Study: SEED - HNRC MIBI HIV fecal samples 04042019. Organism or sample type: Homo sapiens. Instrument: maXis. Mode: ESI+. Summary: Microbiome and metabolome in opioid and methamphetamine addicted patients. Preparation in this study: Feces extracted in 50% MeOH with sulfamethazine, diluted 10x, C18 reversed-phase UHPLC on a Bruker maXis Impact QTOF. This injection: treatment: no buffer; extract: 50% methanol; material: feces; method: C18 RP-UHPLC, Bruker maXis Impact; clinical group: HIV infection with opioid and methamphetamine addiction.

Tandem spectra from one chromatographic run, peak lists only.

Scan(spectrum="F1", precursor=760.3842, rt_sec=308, msms={
    100.0751: 5,
    214.1183: 4,
    446.2438: 7,
    448.2585: 10,
    491.2643: 15,
    529.2781: 15,
    530.2831: 5,
    546.3050: 7,
    590.2961: 100,
    591.2994: 36,
    592.3033: 7,
    760.3817: 5
})

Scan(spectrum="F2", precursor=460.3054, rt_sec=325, msms={
    151.0730: 5,
    159.1150: 5,
    165.0908: 6,
    185.1297: 4,
    225.1664: 4,
    344.0483: 72,
    345.0529: 10,
    355.2625: 7,
    360.0433: 89,
    361.0460: 6,
    362.0583: 30,
    378.0536: 38,
    429.2330: 6,
    446.1163: 100,
    447.1137: 14,
    457.2560: 6,
    457.3405: 38,
    458.3443: 17
})

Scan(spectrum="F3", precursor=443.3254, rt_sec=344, msms={
    425.3161: 100,
    426.3181: 34,
    427.3232: 4,
    443.3266: 97
})

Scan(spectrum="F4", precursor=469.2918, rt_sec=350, msms={
    85.0665: 1,
    168.1048: 1,
    199.1483: 1,
    263.2006: 1,
    333.2393: 15,
    334.2423: 5,
    335.2434: 1,
    413.2453: 1,
    431.2454: 1,
    449.1191: 1,
    449.2611: 1,
    451.2726: 1,
    467.1236: 1,
    467.2872: 1,
    469.2915: 100
})

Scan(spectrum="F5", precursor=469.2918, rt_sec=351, msms={
    133.0995: 3,
    135.0792: 2,
    171.1173: 2,
    185.1314: 3,
    219.1757: 2,
    333.2386: 16,
    346.0485: 2,
    431.2440: 3,
    467.2906: 2,
    469.2919: 100
})

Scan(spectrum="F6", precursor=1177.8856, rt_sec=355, msms={
    339.2677: 8,
    357.2784: 100,
    358.2816: 33,
    359.2846: 4,
    375.2886: 22,
    376.2921: 6,
    785.5912: 16,
    786.5947: 9
})

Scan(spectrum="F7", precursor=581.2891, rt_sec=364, msms={
    142.9379: 100,
    144.9400: 6,
    159.0905: 5,
    188.0700: 10,
    205.0989: 9,
    215.1790: 5,
    339.2669: 6,
    437.2344: 4,
    499.3358: 6,
    539.2731: 10,
    540.2824: 8,
    543.3524: 9,
    546.3016: 4,
    557.2817: 17,
    558.2952: 5,
    578.3987: 5,
    581.2869: 10
})

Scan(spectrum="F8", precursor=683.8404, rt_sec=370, msms={
    98.0050: 100,
    99.0086: 5,
    100.0024: 9,
    140.0522: 36,
    141.0554: 5,
    171.0950: 46,
    187.0887: 8,
    197.0753: 6,
    198.0754: 5,
    252.1745: 15,
    349.1723: 5,
    378.2158: 9,
    410.1916: 11,
    411.1967: 6,
    548.3074: 5,
    678.3834: 13,
    679.3862: 7,
    681.4234: 5
})

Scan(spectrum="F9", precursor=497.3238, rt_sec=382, msms={
    81.0718: 4,
    124.0375: 4,
    165.0910: 6,
    333.2428: 19,
    334.2452: 13,
    437.1987: 4,
    495.2875: 4,
    495.3409: 4,
    497.3253: 100
})

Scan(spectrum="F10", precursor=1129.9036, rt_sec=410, msms={
    323.2736: 5,
    341.2843: 14,
    359.2948: 100,
    360.2980: 26
})

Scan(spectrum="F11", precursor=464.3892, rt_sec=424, msms={
    149.0965: 5,
    165.0915: 7,
    206.1283: 3,
    268.2067: 4,
    312.2339: 10,
    313.2365: 5,
    326.2453: 7,
    380.2934: 12,
    381.2993: 4,
    464.3889: 100
})

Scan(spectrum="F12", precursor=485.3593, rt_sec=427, msms={
    165.0913: 5,
    183.1179: 5,
    321.2735: 9,
    322.2731: 4,
    471.3634: 4,
    483.3112: 5,
    485.3613: 100
})

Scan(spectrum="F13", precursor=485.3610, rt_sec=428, msms={
    97.1029: 6,
    177.1606: 5,
    321.2730: 9,
    395.2553: 8,
    483.3241: 7,
    485.3609: 100
})

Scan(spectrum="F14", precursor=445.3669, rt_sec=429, msms={
    109.1031: 5,
    120.0812: 16,
    137.0939: 8,
    151.0739: 16,
    165.0901: 100,
    166.0954: 21,
    205.1198: 6,
    344.0479: 17,
    362.0589: 15,
    430.1212: 15,
    432.1118: 5,
    443.3358: 20
})

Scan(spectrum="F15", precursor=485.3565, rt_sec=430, msms={
    321.2764: 7,
    383.2124: 5,
    453.3166: 4,
    483.3391: 4,
    483.3784: 4,
    485.3547: 100
})

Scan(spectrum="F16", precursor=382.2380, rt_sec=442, msms={
    131.0491: 9,
    135.0433: 100,
    136.0488: 8,
    157.0609: 8,
    161.0609: 12,
    162.0742: 5,
    165.0896: 6,
    173.0572: 6,
    201.0890: 7,
    382.2377: 9
})

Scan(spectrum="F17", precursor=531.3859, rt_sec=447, msms={
    529.3492: 8,
    531.3835: 100
})

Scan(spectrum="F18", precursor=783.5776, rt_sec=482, msms={
    337.2533: 5,
    355.2637: 100,
    356.2672: 28,
    357.2783: 23,
    358.2825: 7,
    373.2735: 5,
    729.5472: 5
})

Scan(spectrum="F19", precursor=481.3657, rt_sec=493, msms={
    479.3508: 5,
    481.3657: 100
})

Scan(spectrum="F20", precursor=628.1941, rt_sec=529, msms={
    223.0630: 45,
    225.0446: 16,
    266.9989: 31,
    281.0513: 22,
    285.0117: 25,
    287.0031: 10,
    297.0798: 13,
    299.0616: 41,
    300.0614: 9,
    333.1228: 13,
    341.0168: 14,
    343.0104: 9,
    355.0698: 100,
    356.0705: 40,
    357.0698: 18,
    359.0298: 16,
    371.1030: 23,
    625.3940: 14
})

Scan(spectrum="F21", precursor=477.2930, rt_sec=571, msms={
    91.0542: 5,
    147.1168: 9,
    184.8872: 9,
    251.0468: 7,
    253.0430: 100,
    254.0471: 14,
    309.1032: 50,
    310.1070: 8,
    327.1167: 4,
    365.1688: 36,
    366.1710: 13,
    383.1808: 4,
    461.2570: 6
})

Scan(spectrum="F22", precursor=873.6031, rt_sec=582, msms={
    352.8059: 5,
    873.6004: 100
})

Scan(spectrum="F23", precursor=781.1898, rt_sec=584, msms={
    149.0446: 1,
    184.8859: 1,
    224.0657: 1,
    284.8100: 1,
    285.0114: 1,
    299.0624: 1,
    301.0560: 1,
    341.0186: 2,
    342.7784: 1,
    343.0099: 2,
    352.8011: 1,
    355.0661: 2,
    356.0723: 2,
    357.0712: 2,
    360.0276: 1,
    372.0994: 1,
    779.5156: 1,
    781.1862: 100
})

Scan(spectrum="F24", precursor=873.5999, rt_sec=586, msms={
    256.8206: 6,
    342.7690: 6,
    429.3381: 8,
    873.6025: 100
})

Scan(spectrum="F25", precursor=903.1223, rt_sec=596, msms={
    206.8850: 3,
    216.9231: 4,
    284.8130: 3,
    903.1273: 100
})

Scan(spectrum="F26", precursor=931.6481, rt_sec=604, msms={
    90.9764: 3,
    215.1439: 3,
    284.8147: 3,
    342.7774: 3,
    931.6445: 100
})

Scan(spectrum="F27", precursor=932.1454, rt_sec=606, msms={
    82.9451: 3,
    216.9222: 3,
    932.1482: 100
})

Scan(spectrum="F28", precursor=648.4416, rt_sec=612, msms={
    80.9483: 4,
    138.9030: 3,
    184.8881: 6,
    216.9248: 3,
    226.9516: 7,
    648.4420: 100
})

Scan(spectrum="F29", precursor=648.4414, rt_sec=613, msms={
    80.9471: 1,
    90.9761: 1,
    216.9228: 2,
    226.9533: 1,
    342.7696: 1,
    346.7883: 2,
    587.5470: 1,
    648.4415: 100
})

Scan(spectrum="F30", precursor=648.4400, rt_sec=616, msms={
    90.9764: 1,
    117.0888: 1,
    128.9487: 1,
    184.8854: 1,
    206.8947: 1,
    216.9229: 2,
    226.9521: 1,
    284.8119: 1,
    592.5357: 1,
    634.8837: 1,
    648.4403: 100
})

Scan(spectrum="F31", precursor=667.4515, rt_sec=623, msms={
    80.9456: 3,
    90.9743: 4,
    158.9636: 2,
    198.8583: 3,
    206.8932: 4,
    216.9236: 8,
    226.9526: 3,
    447.2906: 4,
    667.4508: 100
})

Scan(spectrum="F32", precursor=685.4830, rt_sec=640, msms={
    158.9640: 35,
    184.8907: 31,
    216.9232: 71,
    218.9187: 46,
    226.9523: 100,
    313.1922: 33,
    447.2942: 33,
    496.8343: 40,
    679.4594: 31,
    682.7057: 65
})

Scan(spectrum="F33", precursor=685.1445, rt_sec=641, msms={
    80.9458: 28,
    200.9517: 28,
    216.9230: 100,
    218.9209: 18,
    226.9509: 51,
    352.8933: 18,
    371.2412: 21,
    380.2509: 29,
    438.2869: 19,
    439.2920: 20,
    447.2977: 22,
    682.1269: 22,
    682.1888: 45,
    682.4390: 39
})

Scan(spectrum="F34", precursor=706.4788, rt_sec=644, msms={
    200.9503: 7,
    206.8948: 8,
    216.9226: 16,
    218.9192: 6,
    226.9508: 9,
    686.7988: 26,
    687.1359: 26,
    687.4788: 14,
    687.8041: 8,
    706.4834: 100
})

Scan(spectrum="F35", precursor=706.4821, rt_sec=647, msms={
    200.9501: 1,
    208.8904: 1,
    216.9226: 5,
    226.9466: 3,
    496.3303: 1,
    686.8022: 1,
    703.4743: 1,
    706.4836: 100
})

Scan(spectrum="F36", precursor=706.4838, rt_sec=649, msms={
    80.9479: 2,
    90.9766: 1,
    158.9617: 1,
    200.9521: 2,
    216.9206: 2,
    226.9502: 3,
    496.3291: 1,
    706.4826: 100
})

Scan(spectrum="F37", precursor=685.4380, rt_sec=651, msms={
    90.9757: 2,
    117.0913: 1,
    158.9647: 2,
    216.9231: 5,
    218.9205: 1,
    226.9532: 3,
    683.4346: 1,
    683.5455: 1,
    685.4375: 100
})

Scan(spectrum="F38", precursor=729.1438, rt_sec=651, msms={
    685.4362: 100,
    686.4382: 50,
    687.4440: 11,
    706.1484: 10,
    706.4836: 17,
    706.8200: 11
})

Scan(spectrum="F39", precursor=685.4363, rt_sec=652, msms={
    685.4363: 100
})

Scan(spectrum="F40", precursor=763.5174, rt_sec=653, msms={
    101.0706: 100,
    226.9504: 6,
    706.1456: 18,
    706.4797: 21,
    706.8226: 9,
    707.1531: 8
})

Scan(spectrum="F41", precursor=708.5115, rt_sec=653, msms={
    706.1491: 91,
    706.4828: 100,
    706.8174: 74
})

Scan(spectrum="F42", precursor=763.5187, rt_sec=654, msms={
    101.0701: 100,
    216.9199: 8,
    226.9482: 15,
    706.1470: 27,
    706.4800: 29,
    706.8168: 22,
    707.1464: 4
})

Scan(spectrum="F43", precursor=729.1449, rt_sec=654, msms={
    685.4365: 100,
    686.4391: 50,
    687.4460: 14,
    706.1544: 11,
    706.4833: 11,
    706.8239: 6
})

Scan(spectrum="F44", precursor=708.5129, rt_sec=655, msms={
    706.1492: 81,
    706.4830: 100,
    706.8174: 66
})

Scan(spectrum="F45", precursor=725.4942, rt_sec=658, msms={
    90.9746: 6,
    216.9223: 12,
    226.9513: 23,
    685.4366: 100,
    686.4369: 44,
    687.4474: 10,
    706.1495: 19,
    706.4818: 16,
    706.8212: 15,
    711.2265: 8,
    721.9750: 5,
    722.2283: 6,
    722.4791: 8,
    722.7302: 12,
    722.9783: 5,
    725.4922: 65
})

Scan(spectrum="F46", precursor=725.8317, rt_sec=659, msms={
    158.9661: 3,
    216.9227: 12,
    218.9167: 4,
    226.9487: 7,
    352.8964: 3,
    685.4374: 52,
    686.4417: 33,
    687.4399: 9,
    706.1571: 4,
    706.4857: 9,
    706.8137: 3,
    721.9793: 4,
    722.2287: 4,
    722.4629: 3,
    722.7239: 9,
    725.8300: 100
})

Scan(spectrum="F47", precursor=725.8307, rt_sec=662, msms={
    80.9472: 1,
    200.9497: 1,
    216.9237: 2,
    218.9201: 2,
    226.9504: 4,
    352.9031: 1,
    685.4363: 14,
    686.4449: 5,
    687.4449: 1,
    706.1577: 1,
    711.2305: 1,
    722.4858: 2,
    723.4747: 1,
    725.8309: 100
})

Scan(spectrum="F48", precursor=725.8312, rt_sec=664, msms={
    158.9635: 1,
    216.9224: 2,
    226.9513: 3,
    467.3091: 1,
    685.4351: 7,
    686.4342: 3,
    687.4379: 1,
    706.4796: 1,
    711.2366: 1,
    722.7134: 1,
    725.8298: 100
})

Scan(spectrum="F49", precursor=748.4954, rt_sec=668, msms={
    158.9647: 5,
    216.9217: 13,
    226.9512: 22,
    268.9676: 4,
    336.9230: 5,
    723.9244: 4,
    725.4201: 6,
    725.4940: 66,
    725.8297: 100,
    726.1669: 55,
    726.5024: 23,
    726.8322: 12,
    727.1639: 7,
    745.1805: 10,
    748.4935: 4
})

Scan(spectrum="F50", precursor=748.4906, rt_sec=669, msms={
    158.9625: 9,
    208.8900: 5,
    216.9213: 15,
    218.9218: 10,
    226.9512: 20,
    725.5010: 68,
    725.8306: 100,
    726.1627: 60,
    726.4932: 22,
    726.8351: 10,
    736.7283: 5,
    744.8362: 15,
    745.1844: 19,
    745.5084: 9,
    745.8376: 13,
    746.1710: 10,
    748.4907: 10
})

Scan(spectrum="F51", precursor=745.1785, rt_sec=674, msms={
    216.9210: 7,
    218.9212: 3,
    226.9529: 4,
    714.9739: 3,
    725.4840: 8,
    725.8364: 6,
    726.1609: 4,
    726.2515: 3,
    745.1766: 100
})

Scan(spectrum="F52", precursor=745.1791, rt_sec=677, msms={
    158.9633: 1,
    216.9219: 1,
    226.9503: 2,
    467.8113: 1,
    559.5255: 1,
    725.4921: 1,
    745.1784: 100
})

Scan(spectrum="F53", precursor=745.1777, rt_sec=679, msms={
    216.9246: 1,
    226.9516: 1,
    447.2910: 1,
    496.3350: 1,
    525.8569: 1,
    559.5129: 2,
    703.9633: 1,
    745.1778: 100
})

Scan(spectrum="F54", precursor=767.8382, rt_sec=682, msms={
    90.9740: 6,
    158.9646: 14,
    216.9209: 8,
    226.9531: 29,
    362.9266: 6,
    559.5226: 8,
    560.5234: 9,
    744.8423: 70,
    745.1774: 100,
    745.5096: 43,
    745.8519: 32,
    746.1733: 14
})

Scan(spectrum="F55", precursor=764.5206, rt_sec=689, msms={
    101.0707: 6,
    158.9647: 8,
    216.9244: 8,
    218.9223: 4,
    226.9519: 32,
    559.5227: 5,
    744.8432: 12,
    745.1771: 23,
    762.0116: 6,
    762.2529: 13,
    762.5035: 9,
    762.7626: 4,
    764.5237: 100
})

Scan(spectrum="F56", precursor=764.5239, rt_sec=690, msms={
    90.9744: 4,
    216.9225: 5,
    226.9523: 24,
    744.8386: 8,
    745.1762: 12,
    745.5131: 6,
    761.9957: 6,
    762.2628: 7,
    762.5032: 5,
    763.0164: 4,
    764.5211: 100
})

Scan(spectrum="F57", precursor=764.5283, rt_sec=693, msms={
    90.9768: 1,
    158.9631: 2,
    216.9242: 1,
    218.9219: 1,
    226.9503: 5,
    761.9896: 1,
    762.2568: 3,
    762.5009: 3,
    764.5260: 100
})

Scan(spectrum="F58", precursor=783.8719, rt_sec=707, msms={
    200.9497: 4,
    216.9219: 6,
    226.9520: 20,
    757.5340: 4,
    764.1898: 8,
    764.5206: 14,
    764.8434: 5,
    765.5193: 4,
    766.2567: 5,
    766.5164: 4,
    781.1817: 8,
    782.1901: 4,
    783.8697: 100
})

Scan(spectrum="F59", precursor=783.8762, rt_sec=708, msms={
    158.9649: 6,
    216.9194: 6,
    226.9500: 10,
    764.1901: 5,
    764.5258: 7,
    764.8611: 4,
    766.0191: 3,
    783.8746: 100
})

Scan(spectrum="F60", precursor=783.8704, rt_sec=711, msms={
    216.9208: 2,
    226.9521: 6,
    766.2586: 1,
    780.7773: 1,
    782.1901: 2,
    783.8708: 100
})

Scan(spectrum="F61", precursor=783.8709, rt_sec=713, msms={
    175.0424: 1,
    226.9504: 2,
    273.1866: 1,
    765.4976: 1,
    783.8721: 100
})
